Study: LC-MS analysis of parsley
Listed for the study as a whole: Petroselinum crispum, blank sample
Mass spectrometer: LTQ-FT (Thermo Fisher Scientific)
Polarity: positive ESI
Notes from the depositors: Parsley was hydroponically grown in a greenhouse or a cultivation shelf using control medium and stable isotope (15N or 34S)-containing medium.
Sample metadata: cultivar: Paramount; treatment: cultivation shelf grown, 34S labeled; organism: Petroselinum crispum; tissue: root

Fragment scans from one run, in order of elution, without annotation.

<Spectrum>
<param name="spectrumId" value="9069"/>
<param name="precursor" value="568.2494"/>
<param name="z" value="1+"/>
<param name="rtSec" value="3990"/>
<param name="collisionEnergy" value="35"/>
<mzs>178.9751 290.1606 308.0341 318.3600 326.0128 376.1123 388.3729 403.3437 406.2192 421.3972 439.0914 449.4297 475.3259 493.3559 524.3179 549.5607 550.3307 558.6898</mzs>
<intensities>1931 1611 9999 428 7836 448 710 799 487 1249 477 424 405 898 6420 1179 4179 893</intensities>
</Spectrum>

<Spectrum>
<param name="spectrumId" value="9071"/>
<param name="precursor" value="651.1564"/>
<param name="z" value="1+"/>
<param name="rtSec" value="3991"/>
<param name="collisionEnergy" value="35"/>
<mzs>271.0694 403.3291 433.1077 475.2395 519.2095 565.0974</mzs>
<intensities>9999 344 516 541 6318 435</intensities>
</Spectrum>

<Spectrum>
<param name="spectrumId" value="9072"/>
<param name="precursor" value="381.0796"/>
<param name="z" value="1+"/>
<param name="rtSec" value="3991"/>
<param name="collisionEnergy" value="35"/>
<mzs>200.9639 206.1020 209.9917 219.0052 223.9879 283.2083 291.2351 293.3312 305.1516 317.0060 323.1392 335.2843 352.3379 353.4179 362.3411 363.3836 371.7935 372.7422</mzs>
<intensities>1914 736 361 1118 343 381 661 745 540 349 926 465 421 373 4748 9999 1484 358</intensities>
</Spectrum>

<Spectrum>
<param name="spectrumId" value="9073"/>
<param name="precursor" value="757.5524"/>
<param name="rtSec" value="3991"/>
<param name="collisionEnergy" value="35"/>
<mzs>355.3676 367.3680 381.2573 383.3624 406.2559 482.3036 521.9846 525.2413 552.6009 580.2886 583.5347 624.8890 664.0832 682.0039 683.0534 739.2466 740.0801 743.6104</mzs>
<intensities>1377 2365 2237 1498 2595 1498 1379 1140 1263 1499 1378 1153 1979 3310 1616 9999 2401 1140</intensities>
</Spectrum>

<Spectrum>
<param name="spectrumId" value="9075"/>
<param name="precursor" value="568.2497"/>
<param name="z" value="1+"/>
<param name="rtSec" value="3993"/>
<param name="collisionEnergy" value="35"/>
<mzs>179.0439 290.0702 308.1088 326.0164 388.4493 403.3426 406.2742 421.4213 439.3412 449.1882 468.2055 475.3654 493.2784 523.3429 524.3380 550.2407 558.2204 558.9927</mzs>
<intensities>1911 1274 9999 8485 933 390 674 1147 447 522 422 713 1365 420 9804 5751 581 872</intensities>
</Spectrum>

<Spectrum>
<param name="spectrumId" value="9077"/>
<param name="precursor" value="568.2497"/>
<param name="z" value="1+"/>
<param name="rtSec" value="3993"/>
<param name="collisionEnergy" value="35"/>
<mzs>179.0385 290.1246 308.0669 309.0635 326.0800 388.4087 403.3406 406.3172 421.2236 422.1506 475.3361 493.3018 506.3444 524.3561 525.4162 550.3377 551.3591 559.2524</mzs>
<intensities>882 572 4426 674 4091 874 471 449 1288 391 579 858 369 9999 2407 3964 1772 416</intensities>
</Spectrum>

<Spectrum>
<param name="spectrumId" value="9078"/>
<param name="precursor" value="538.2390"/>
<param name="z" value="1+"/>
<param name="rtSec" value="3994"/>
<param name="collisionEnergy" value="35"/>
<mzs>391.3045 409.2720 463.2767</mzs>
<intensities>9999 866 768</intensities>
</Spectrum>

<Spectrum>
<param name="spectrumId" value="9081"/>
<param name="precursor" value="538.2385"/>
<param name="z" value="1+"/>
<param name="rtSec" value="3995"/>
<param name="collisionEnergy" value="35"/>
<mzs>391.2385 409.0997 463.2827 520.3874</mzs>
<intensities>9999 1072 785 343</intensities>
</Spectrum>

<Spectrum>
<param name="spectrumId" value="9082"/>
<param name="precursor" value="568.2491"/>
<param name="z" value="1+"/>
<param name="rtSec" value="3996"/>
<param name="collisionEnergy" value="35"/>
<mzs>179.0386 290.0077 308.1014 309.1682 326.1102 327.1832 388.3431 406.4037 421.2780 449.3408 450.3857 475.4008 493.2509 524.3508 525.4158 550.2902 551.3298 559.2659</mzs>
<intensities>899 565 3576 380 3635 510 616 406 948 493 371 475 750 9999 2756 4377 1208 353</intensities>
</Spectrum>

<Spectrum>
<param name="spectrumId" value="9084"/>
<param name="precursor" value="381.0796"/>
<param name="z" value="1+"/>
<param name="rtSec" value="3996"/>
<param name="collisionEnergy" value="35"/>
<mzs>132.8535 171.8779 200.9834 218.9508 252.1826 319.9724 329.3638 331.0444 332.6851 334.2641 335.2183 345.1086 349.0297 353.2613 362.3238 363.3672 364.3219 365.0674</mzs>
<intensities>478 477 1556 1188 581 965 789 691 819 1219 2644 981 915 615 4936 9999 511 589</intensities>
</Spectrum>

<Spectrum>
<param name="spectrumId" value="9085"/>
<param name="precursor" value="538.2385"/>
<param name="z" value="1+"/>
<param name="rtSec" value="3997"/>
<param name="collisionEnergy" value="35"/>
<mzs>391.2552 392.2560 409.2511 410.2401 463.2110 464.3320</mzs>
<intensities>5522 9999 528 792 351 835</intensities>
</Spectrum>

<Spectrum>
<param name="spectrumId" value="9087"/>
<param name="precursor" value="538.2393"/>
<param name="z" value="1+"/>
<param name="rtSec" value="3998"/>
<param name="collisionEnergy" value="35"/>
<mzs>391.2437 409.2430 463.1836</mzs>
<intensities>9999 993 771</intensities>
</Spectrum>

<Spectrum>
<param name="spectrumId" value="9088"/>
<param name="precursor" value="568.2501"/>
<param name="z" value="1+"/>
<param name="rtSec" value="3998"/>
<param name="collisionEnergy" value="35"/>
<mzs>179.0097 308.0626 309.1630 326.0686 327.1491 388.1685 403.2551 421.3077 422.3184 439.2314 449.3768 475.2315 493.1417 524.3270 525.3877 550.3034 551.2911 559.3279</mzs>
<intensities>759 2832 371 2451 348 380 353 532 335 355 443 484 821 9999 2531 3962 1450 423</intensities>
</Spectrum>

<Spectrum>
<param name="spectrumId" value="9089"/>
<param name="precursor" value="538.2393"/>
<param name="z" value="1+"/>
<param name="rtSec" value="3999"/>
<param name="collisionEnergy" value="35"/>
<mzs>391.2960 392.2227 409.0928 410.1074 464.3397 521.3242</mzs>
<intensities>4841 9999 623 1021 770 417</intensities>
</Spectrum>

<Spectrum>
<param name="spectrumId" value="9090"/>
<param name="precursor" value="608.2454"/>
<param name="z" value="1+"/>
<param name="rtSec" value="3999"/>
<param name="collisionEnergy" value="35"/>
<mzs>506.2817 533.3245 534.3034 536.9463 563.3235 590.4069 591.3102</mzs>
<intensities>741 3650 9999 482 652 713 1087</intensities>
</Spectrum>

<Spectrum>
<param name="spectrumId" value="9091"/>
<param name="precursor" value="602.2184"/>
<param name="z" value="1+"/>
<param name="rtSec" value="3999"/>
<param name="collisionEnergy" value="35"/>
<mzs>180.9278 293.1882 327.1535 370.0991 455.2475 472.4471 473.1251 527.3170 584.0558</mzs>
<intensities>353 581 2044 496 9999 2340 9189 2093 446</intensities>
</Spectrum>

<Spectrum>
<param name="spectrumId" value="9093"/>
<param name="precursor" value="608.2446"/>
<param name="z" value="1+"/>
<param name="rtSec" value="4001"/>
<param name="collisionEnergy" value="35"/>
<mzs>505.1662 533.1909 536.4294 562.2997 590.2624</mzs>
<intensities>479 9999 845 1107 1191</intensities>
</Spectrum>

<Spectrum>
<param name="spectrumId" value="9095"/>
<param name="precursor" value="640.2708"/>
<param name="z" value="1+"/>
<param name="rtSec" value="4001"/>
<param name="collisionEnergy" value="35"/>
<mzs>479.2441 494.2535 511.2199 565.4196 608.3616 622.1164</mzs>
<intensities>477 998 9999 1875 5068 353</intensities>
</Spectrum>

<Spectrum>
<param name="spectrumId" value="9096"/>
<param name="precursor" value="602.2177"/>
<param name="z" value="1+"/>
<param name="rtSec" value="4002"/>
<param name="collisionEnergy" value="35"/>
<mzs>180.9492 293.3126 327.1865 370.1699 454.0872 455.2164 471.2374 472.5395 473.1574 527.3768 584.3246</mzs>
<intensities>370 380 1993 623 597 9418 430 2048 9999 2146 702</intensities>
</Spectrum>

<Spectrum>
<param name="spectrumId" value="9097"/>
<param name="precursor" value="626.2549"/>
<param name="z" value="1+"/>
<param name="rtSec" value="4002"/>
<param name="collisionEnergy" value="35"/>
<mzs>479.5178 480.3023 497.2162 551.3668 608.4177</mzs>
<intensities>421 1369 9999 2025 520</intensities>
</Spectrum>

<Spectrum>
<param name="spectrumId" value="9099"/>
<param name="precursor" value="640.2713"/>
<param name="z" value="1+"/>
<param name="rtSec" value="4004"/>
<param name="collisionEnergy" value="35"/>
<mzs>479.3258 494.2330 511.2380 565.3045 608.2958 622.4622</mzs>
<intensities>418 961 9999 1781 5053 326</intensities>
</Spectrum>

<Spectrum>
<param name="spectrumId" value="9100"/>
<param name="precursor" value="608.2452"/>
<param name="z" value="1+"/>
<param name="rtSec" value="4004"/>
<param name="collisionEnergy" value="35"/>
<mzs>271.0416 272.1748 461.4242 476.0843 505.2319 533.2423 536.4139 562.2692 590.2120</mzs>
<intensities>398 551 435 438 413 9999 949 1747 976</intensities>
</Spectrum>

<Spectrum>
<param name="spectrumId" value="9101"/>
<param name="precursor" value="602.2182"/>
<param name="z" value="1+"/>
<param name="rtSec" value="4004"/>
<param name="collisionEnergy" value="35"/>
<mzs>181.0488 327.2056 370.1224 455.2958 472.5455 473.1758 527.2404 584.3151</mzs>
<intensities>334 1725 612 8134 2474 9999 2440 728</intensities>
</Spectrum>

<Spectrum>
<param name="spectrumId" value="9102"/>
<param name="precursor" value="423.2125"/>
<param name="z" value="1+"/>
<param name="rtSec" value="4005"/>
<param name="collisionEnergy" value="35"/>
<mzs>278.1495 388.3423 405.2293 406.3754</mzs>
<intensities>384 731 9999 315</intensities>
</Spectrum>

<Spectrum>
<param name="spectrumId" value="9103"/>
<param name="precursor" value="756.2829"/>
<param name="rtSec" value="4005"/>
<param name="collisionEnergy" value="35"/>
<mzs>426.0378 440.0294 442.1861 519.2576 544.9600 580.2806 607.2146 625.1479 626.2388 645.1925 650.3559 653.3215 681.5018 694.4365 708.8909 724.3833 737.4869 738.3590</mzs>
<intensities>498 467 524 731 466 730 704 693 918 555 866 793 941 1874 467 1008 4069 9999</intensities>
</Spectrum>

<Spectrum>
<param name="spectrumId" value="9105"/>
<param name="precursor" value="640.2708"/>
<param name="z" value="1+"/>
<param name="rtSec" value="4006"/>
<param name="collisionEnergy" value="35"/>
<mzs>479.1851 494.2916 511.2239 565.3674 608.3245 622.2216</mzs>
<intensities>615 889 9999 1817 5253 409</intensities>
</Spectrum>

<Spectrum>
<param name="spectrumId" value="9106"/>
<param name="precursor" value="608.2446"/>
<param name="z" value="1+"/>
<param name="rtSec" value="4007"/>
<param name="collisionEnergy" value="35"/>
<mzs>271.2007 272.1877 461.3893 476.2548 505.3303 533.1948 536.3250 562.3450 564.4191 590.2122</mzs>
<intensities>468 471 665 609 423 9999 735 1244 388 746</intensities>
</Spectrum>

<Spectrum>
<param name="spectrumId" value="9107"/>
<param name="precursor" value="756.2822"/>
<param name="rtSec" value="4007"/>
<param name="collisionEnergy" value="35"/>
<mzs>417.3163 460.5070 482.4358 508.9343 524.2595 558.4202 576.1747 585.3355 607.4941 608.6420 609.3357 615.4905 627.2709 635.3548 698.1643 706.8090 737.1382 738.2950</mzs>
<intensities>871 526 695 541 588 664 1088 811 532 601 565 564 881 663 551 633 1672 9999</intensities>
</Spectrum>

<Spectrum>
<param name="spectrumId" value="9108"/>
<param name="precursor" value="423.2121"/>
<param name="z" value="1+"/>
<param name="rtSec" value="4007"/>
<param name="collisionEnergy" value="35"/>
<mzs>388.3811 389.4240 405.2467</mzs>
<intensities>658 573 9999</intensities>
</Spectrum>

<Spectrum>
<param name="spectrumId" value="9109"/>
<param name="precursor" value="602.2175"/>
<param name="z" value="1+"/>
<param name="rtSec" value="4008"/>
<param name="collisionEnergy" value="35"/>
<mzs>293.2413 327.1567 370.2514 455.3257 471.9836 473.1074 527.2977 583.4346 584.3489</mzs>
<intensities>693 1816 439 9189 1198 9999 1800 401 816</intensities>
</Spectrum>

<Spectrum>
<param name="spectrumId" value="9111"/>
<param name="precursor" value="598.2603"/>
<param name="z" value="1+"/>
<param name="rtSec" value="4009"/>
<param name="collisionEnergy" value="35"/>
<mzs>437.2078 566.1807 580.4079</mzs>
<intensities>309 9999 566</intensities>
</Spectrum>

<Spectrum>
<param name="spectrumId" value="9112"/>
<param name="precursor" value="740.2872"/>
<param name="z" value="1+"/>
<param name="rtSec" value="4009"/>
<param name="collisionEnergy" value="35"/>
<mzs>384.4738 478.2005 524.6974 561.8329 562.5034 576.5068 580.7441 592.4218 593.3990 609.5187 610.3411 647.2269 665.3367 694.0709 708.5880 721.5744 722.3864 730.9496</mzs>
<intensities>453 432 475 1316 1539 449 608 2695 1175 646 1088 504 1376 460 708 5380 9999 475</intensities>
</Spectrum>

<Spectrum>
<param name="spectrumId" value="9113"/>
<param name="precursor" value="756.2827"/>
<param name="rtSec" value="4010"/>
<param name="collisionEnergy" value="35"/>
<mzs>235.0430 433.3134 473.1671 482.4006 527.3564 576.3906 602.7543 608.2300 609.2382 663.4752 681.3133 694.5209 712.6427 720.2937 734.3658 737.2018 738.2114 740.2455</mzs>
<intensities>554 586 649 890 921 518 828 1463 1459 876 2527 1778 679 1914 768 1307 9999 625</intensities>
</Spectrum>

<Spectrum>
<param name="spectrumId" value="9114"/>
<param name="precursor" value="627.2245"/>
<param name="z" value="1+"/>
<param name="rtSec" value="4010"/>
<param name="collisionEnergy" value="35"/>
<mzs>443.2722 462.3430 479.5529 480.2635 481.3636 497.2656 498.3630 551.4118 552.3683 608.4673 609.4075</mzs>
<intensities>312 339 659 1075 370 9999 3386 1061 353 441 548</intensities>
</Spectrum>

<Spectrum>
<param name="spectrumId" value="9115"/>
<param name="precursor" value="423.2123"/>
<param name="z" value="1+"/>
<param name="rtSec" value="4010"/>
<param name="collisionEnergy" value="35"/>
<mzs>278.1061 388.3755 389.3375 405.3170</mzs>
<intensities>379 957 548 9999</intensities>
</Spectrum>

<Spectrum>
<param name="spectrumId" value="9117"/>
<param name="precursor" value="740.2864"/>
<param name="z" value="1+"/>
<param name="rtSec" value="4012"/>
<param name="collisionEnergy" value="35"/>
<mzs>562.4310 592.4244 593.3736 594.3627 598.4501 610.4729 664.4520 665.3281 674.9644 694.5616 721.3983 722.3597</mzs>
<intensities>573 534 547 365 305 1059 338 521 356 1756 1422 9999</intensities>
</Spectrum>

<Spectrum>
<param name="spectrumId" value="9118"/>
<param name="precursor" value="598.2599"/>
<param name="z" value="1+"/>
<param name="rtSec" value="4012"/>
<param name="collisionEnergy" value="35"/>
<mzs>566.1767 580.2200</mzs>
<intensities>9999 705</intensities>
</Spectrum>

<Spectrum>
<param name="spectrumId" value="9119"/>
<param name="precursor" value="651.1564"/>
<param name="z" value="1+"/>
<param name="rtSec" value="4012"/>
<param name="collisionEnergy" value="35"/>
<mzs>271.1346 403.3547 433.2106 501.1013 519.2194 565.1091</mzs>
<intensities>9999 323 716 302 6943 530</intensities>
</Spectrum>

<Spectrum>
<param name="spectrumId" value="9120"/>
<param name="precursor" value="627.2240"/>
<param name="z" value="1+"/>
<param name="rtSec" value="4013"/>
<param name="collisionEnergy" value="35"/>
<mzs>288.9682 289.8418 365.2401 443.3676 479.3249 480.1953 481.3384 497.2371 498.3474 551.2761 552.2701 553.1062 608.3279 609.3080</mzs>
<intensities>550 344 594 435 438 1345 724 9999 5859 1723 1305 479 1005 1456</intensities>
</Spectrum>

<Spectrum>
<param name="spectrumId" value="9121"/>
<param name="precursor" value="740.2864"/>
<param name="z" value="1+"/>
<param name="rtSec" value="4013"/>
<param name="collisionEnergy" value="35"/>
<mzs>361.3687 507.9772 535.6514 537.5899 562.2956 563.3419 593.5742 594.3456 647.2650 665.0842 671.5047 694.3512 695.3242 704.3809 718.4321 722.2661 723.3481</mzs>
<intensities>319 467 796 388 1244 590 631 556 629 1276 304 1540 768 341 340 9999 4868</intensities>
</Spectrum>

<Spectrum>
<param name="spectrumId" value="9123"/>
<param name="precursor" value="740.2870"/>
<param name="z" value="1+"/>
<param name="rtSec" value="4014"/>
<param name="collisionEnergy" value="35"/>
<mzs>534.3234 562.3875 592.4413 610.1389 647.3971 664.7975 694.4050 703.8803 722.0947</mzs>
<intensities>455 445 480 550 435 379 1117 311 9999</intensities>
</Spectrum>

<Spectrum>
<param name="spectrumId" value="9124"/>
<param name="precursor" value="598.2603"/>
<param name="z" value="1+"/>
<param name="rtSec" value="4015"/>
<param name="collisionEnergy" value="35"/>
<mzs>437.2704 566.2155 580.3146</mzs>
<intensities>323 9999 753</intensities>
</Spectrum>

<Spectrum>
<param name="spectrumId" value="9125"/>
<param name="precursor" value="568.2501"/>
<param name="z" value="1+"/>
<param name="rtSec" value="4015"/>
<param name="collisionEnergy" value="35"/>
<mzs>179.0380 290.1786 308.0809 326.0762 388.4188 403.3349 406.3156 421.3802 438.3026 439.2659 475.2838 492.2751 493.4588 494.5803 524.4540 550.1315 558.4849 559.1917</mzs>
<intensities>1843 815 9999 7402 1302 1498 1233 2146 1150 1621 1330 1227 1982 732 2407 8739 2214 2242</intensities>
</Spectrum>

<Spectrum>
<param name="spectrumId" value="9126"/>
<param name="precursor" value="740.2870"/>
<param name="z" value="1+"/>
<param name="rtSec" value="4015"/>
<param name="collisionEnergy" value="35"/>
<mzs>459.3575 487.5428 546.3766 562.3418 563.3926 594.5043 628.0426 647.1698 665.2309 672.3517 675.2039 694.2778 695.3776 705.5200 720.6763 722.2717 723.3318</mzs>
<intensities>395 373 438 1771 768 361 333 717 837 405 632 2337 1025 374 328 9999 3974</intensities>
</Spectrum>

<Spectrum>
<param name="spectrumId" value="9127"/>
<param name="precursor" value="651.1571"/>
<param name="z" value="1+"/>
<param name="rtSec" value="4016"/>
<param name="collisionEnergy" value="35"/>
<mzs>271.1575 433.0598 475.1436 519.1521 565.1499 632.4718 633.3643</mzs>
<intensities>9999 491 318 6972 549 409 355</intensities>
</Spectrum>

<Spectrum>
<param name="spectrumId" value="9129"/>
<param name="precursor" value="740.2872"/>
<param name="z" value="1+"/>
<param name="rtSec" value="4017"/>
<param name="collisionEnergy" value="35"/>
<mzs>562.3475 563.3495 572.2612 647.3909 648.3360 665.2608 694.2914 695.2297 721.6680 722.2979 723.3128</mzs>
<intensities>3034 334 381 754 360 1049 1669 933 959 9999 3579</intensities>
</Spectrum>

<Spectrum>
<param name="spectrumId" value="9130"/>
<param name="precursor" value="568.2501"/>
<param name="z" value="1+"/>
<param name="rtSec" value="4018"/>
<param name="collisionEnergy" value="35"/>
<mzs>178.9908 275.1418 290.2387 308.1340 326.0573 388.3902 403.3859 405.8702 421.3702 439.2487 475.3046 493.3244 502.7161 524.4962 549.2592 550.3976 558.2000 558.8699</mzs>
<intensities>1411 861 825 8085 6303 2324 1232 910 2236 1299 1501 763 688 1308 1131 9999 1223 1285</intensities>
</Spectrum>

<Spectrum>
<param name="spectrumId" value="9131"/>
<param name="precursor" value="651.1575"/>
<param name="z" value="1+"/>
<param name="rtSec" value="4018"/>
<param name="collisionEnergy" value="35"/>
<mzs>271.0630 433.2040 475.2661 519.2650 565.0872 633.3015</mzs>
<intensities>9999 482 375 6244 712 438</intensities>
</Spectrum>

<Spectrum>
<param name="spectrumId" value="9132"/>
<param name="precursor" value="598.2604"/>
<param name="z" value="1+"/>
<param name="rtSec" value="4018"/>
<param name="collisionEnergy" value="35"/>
<mzs>566.2573 567.2623 580.4305 581.3981</mzs>
<intensities>1883 9999 306 1348</intensities>
</Spectrum>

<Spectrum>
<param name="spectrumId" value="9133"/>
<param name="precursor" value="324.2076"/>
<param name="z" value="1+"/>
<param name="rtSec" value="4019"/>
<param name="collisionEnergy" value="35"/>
<mzs>212.1440 268.1469</mzs>
<intensities>379 9999</intensities>
</Spectrum>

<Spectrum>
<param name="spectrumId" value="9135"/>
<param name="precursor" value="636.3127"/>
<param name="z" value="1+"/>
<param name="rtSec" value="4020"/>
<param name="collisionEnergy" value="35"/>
<mzs>211.0378 274.1915 327.2875 361.2378 387.2889 404.2402 415.3398 490.2506 507.2048 561.4222 618.6203</mzs>
<intensities>1172 370 336 7104 911 1770 306 944 9999 851 370</intensities>
</Spectrum>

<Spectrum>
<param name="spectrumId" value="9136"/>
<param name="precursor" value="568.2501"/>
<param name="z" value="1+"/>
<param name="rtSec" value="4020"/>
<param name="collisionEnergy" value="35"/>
<mzs>178.9479 275.1728 308.0552 326.0827 388.3148 403.2928 421.2390 438.4158 439.3435 475.3522 492.2729 493.4621 494.7845 524.3849 549.3546 550.3137 558.6341 559.2938</mzs>
<intensities>1512 1112 9701 6147 1843 2617 2355 1391 1000 1404 1305 1422 972 1169 2452 9999 1209 1092</intensities>
</Spectrum>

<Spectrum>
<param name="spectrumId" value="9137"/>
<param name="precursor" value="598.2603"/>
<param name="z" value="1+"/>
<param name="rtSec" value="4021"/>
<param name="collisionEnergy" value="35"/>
<mzs>492.4230 566.6778 567.2940 581.3774</mzs>
<intensities>301 3733 9999 1776</intensities>
</Spectrum>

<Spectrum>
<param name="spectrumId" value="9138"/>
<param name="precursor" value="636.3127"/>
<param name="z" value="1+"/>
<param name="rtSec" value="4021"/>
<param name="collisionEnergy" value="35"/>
<mzs>211.1027 274.2071 315.1048 361.2286 362.2061 387.2424 388.3682 404.1948 405.2917 490.2194 491.3801 507.2581 508.3527 561.3849 562.3721 619.4470</mzs>
<intensities>919 406 367 6493 2815 663 313 1737 956 1011 442 9999 4675 682 340 399</intensities>
</Spectrum>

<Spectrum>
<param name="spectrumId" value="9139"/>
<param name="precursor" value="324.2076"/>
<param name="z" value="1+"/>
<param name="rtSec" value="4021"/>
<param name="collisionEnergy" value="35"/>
<mzs>268.1860</mzs>
<intensities>9999</intensities>
</Spectrum>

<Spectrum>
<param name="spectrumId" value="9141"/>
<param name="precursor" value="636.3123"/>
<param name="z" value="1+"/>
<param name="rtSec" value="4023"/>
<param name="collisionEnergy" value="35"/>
<mzs>211.0248 274.0686 315.1107 361.2138 387.3044 404.2469 415.2866 490.2182 507.2616 561.3246</mzs>
<intensities>1097 449 409 7348 950 1910 325 1215 9999 914</intensities>
</Spectrum>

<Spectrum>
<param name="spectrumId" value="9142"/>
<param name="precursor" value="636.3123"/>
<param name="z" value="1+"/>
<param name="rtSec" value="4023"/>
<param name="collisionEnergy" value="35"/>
<mzs>211.1300 274.1857 315.2090 361.2148 362.2069 387.2519 388.3734 404.2115 405.2794 490.2430 491.3495 507.2394 508.3328 561.3900 562.4108 619.3900</mzs>
<intensities>1024 479 425 6274 2384 799 305 1998 565 1011 416 9999 3950 632 478 353</intensities>
</Spectrum>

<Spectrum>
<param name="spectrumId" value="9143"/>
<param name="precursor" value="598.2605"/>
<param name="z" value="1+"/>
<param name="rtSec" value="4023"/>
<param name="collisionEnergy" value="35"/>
<mzs>492.1521 566.5287 567.3558 581.4685</mzs>
<intensities>304 2510 9999 1636</intensities>
</Spectrum>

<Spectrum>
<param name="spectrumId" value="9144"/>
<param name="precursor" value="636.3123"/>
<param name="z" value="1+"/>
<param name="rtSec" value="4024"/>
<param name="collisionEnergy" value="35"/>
<mzs>211.0828 212.0204 361.1506 362.2064 363.2067 387.2178 388.2469 405.3105 406.2961 490.2828 491.3005 492.3845 507.2411 508.3065 509.3148 562.4385 563.4302 620.2897</mzs>
<intensities>1322 1038 3298 5131 3044 515 762 1477 759 522 747 973 2700 9999 6708 778 994 539</intensities>
</Spectrum>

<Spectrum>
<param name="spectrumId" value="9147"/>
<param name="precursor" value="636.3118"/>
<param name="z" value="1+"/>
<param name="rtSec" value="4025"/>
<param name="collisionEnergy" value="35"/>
<mzs>211.1665 274.2118 315.1964 361.2034 387.2897 404.2750 415.3036 490.2788 507.2434 561.2831</mzs>
<intensities>1072 413 454 7363 1063 1983 365 1046 9999 1022</intensities>
</Spectrum>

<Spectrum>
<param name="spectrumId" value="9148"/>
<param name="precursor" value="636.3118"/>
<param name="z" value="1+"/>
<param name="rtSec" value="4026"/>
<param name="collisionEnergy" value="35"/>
<mzs>211.0583 274.2260 315.2208 361.2599 387.2527 404.2471 490.3219 507.2286 561.3317</mzs>
<intensities>839 361 338 5995 740 1749 817 9999 811</intensities>
</Spectrum>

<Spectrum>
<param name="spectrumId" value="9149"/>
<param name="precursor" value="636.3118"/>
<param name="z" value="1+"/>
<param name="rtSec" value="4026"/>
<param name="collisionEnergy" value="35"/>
<mzs>211.0698 212.1280 361.2175 362.2587 363.2296 387.3705 388.3220 389.3828 404.1115 405.2361 406.3328 491.4368 492.4344 507.4102 508.3026 509.2818 563.3380 620.4268</mzs>
<intensities>742 685 2820 5019 3029 718 514 517 980 1016 1382 556 1053 2651 5473 9999 1308 486</intensities>
</Spectrum>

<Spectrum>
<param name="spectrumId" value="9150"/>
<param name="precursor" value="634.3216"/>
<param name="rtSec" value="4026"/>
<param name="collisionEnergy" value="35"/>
<mzs>209.1641 274.0459 297.1136 301.1926 309.2240 313.1848 359.3467 384.3153 385.3525 386.3355 402.2330 487.2074 488.3006 505.2361 559.4556 616.3790</mzs>
<intensities>971 646 1380 588 338 481 6103 2431 1024 483 2162 2121 1087 9999 1511 456</intensities>
</Spectrum>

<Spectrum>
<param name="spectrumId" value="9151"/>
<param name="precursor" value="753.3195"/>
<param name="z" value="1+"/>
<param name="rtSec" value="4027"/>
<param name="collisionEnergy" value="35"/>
<mzs>477.4254 605.3367 606.3343 623.5941 624.4525 735.4340</mzs>
<intensities>1196 1557 9999 425 1094 303</intensities>
</Spectrum>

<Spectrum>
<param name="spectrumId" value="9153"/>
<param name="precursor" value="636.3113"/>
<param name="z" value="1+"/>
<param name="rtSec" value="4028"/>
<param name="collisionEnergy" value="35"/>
<mzs>211.0460 212.0313 361.2139 362.2302 363.2975 388.3568 404.3105 405.2378 406.2360 490.3139 491.3469 492.2897 507.4564 508.3071 509.2494 562.4279 563.4295 620.4443</mzs>
<intensities>914 628 3635 6376 3452 639 1081 1504 1096 564 951 1028 3374 9042 9999 749 1000 618</intensities>
</Spectrum>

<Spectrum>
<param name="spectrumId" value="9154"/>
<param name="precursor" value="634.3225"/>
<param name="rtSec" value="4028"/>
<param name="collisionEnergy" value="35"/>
<mzs>208.9830 274.1805 297.1599 301.1623 313.1946 358.3597 359.3053 384.3098 385.3016 386.3969 402.2822 487.1949 488.3517 505.2840 559.3934 616.4156</mzs>
<intensities>957 508 1838 415 537 1511 6425 2250 842 475 2300 2389 1091 9999 1461 502</intensities>
</Spectrum>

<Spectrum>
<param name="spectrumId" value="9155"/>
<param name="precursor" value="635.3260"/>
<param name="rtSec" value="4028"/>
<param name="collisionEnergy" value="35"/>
<mzs>209.1393 297.0850 298.1763 358.4232 359.2291 360.2390 384.2831 385.2918 386.3855 402.1138 403.2973 487.2448 488.2153 489.2197 505.2208 506.2468 560.3293 617.4145</mzs>
<intensities>1240 2340 687 1050 6596 4724 1355 2364 774 2024 2108 1534 3581 635 9999 9052 1236 788</intensities>
</Spectrum>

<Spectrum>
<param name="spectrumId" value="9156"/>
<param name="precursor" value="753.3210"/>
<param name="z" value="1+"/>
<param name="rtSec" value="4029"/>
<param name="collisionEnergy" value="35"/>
<mzs>477.3115 605.5629 606.3995 623.4244 624.4078</mzs>
<intensities>888 2276 9999 514 1063</intensities>
</Spectrum>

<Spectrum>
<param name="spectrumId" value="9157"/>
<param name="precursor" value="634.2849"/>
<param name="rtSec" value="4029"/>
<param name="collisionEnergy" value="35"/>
<mzs>209.0303 235.1456 274.1605 297.2101 301.1014 313.1260 358.3584 359.2179 384.2803 385.3126 386.3666 402.2065 413.3394 487.2158 488.3429 505.2337 559.3492 616.4144</mzs>
<intensities>1031 308 574 1540 548 476 1340 6103 2403 902 338 2346 323 2481 907 9999 1428 523</intensities>
</Spectrum>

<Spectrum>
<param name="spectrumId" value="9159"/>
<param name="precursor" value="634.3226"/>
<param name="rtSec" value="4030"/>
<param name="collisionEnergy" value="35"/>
<mzs>206.1011 209.0662 274.1163 297.1634 301.1003 309.2122 313.1161 358.4138 359.3148 384.2833 385.2471 386.4204 402.2576 487.2703 488.3820 505.2546 559.3384 616.3555</mzs>
<intensities>404 1042 533 1496 438 390 365 1119 6987 2369 848 361 2058 2158 969 9999 1472 370</intensities>
</Spectrum>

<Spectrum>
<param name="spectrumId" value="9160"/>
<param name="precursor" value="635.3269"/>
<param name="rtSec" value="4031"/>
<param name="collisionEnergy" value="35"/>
<mzs>209.1208 297.1688 301.0152 358.2239 359.2427 360.2977 384.3356 385.2664 386.3321 402.2236 403.3495 487.2090 488.2601 505.2296 506.2269 559.3537 560.4490 617.3506</mzs>
<intensities>1219 1517 695 807 6830 4299 1570 2444 931 2226 2320 1343 2624 9999 7909 597 1245 589</intensities>
</Spectrum>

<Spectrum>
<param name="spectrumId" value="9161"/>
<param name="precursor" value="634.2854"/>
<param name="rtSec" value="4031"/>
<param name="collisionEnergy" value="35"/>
<mzs>206.0051 209.0639 274.1442 297.1809 301.1424 313.2332 327.1594 358.4276 359.2971 384.3021 385.3170 386.3788 402.2865 487.1734 488.4019 505.2954 559.3038 616.3794</mzs>
<intensities>363 1006 408 1296 477 479 360 1372 6137 2336 906 385 2624 2413 756 9999 1415 528</intensities>
</Spectrum>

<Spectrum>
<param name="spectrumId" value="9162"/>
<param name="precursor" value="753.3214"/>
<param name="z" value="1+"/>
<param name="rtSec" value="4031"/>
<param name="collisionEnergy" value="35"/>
<mzs>382.2758 477.3677 605.3392 606.3616 623.2698 624.3360 735.4191</mzs>
<intensities>345 1067 1686 9999 363 1180 378</intensities>
</Spectrum>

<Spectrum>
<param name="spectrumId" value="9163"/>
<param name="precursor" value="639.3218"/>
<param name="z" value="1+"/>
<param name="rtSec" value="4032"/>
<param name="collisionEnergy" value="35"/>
<mzs>211.0539 211.9845 361.2499 362.2377 363.2173 364.2958 388.3550 404.3321 405.2186 406.2535 407.1399 492.2714 493.4576 507.2633 508.2903 509.2687 510.3615 563.5673</mzs>
<intensities>629 550 2624 4509 3850 854 679 825 1221 1007 505 1022 631 1687 5029 9999 4187 707</intensities>
</Spectrum>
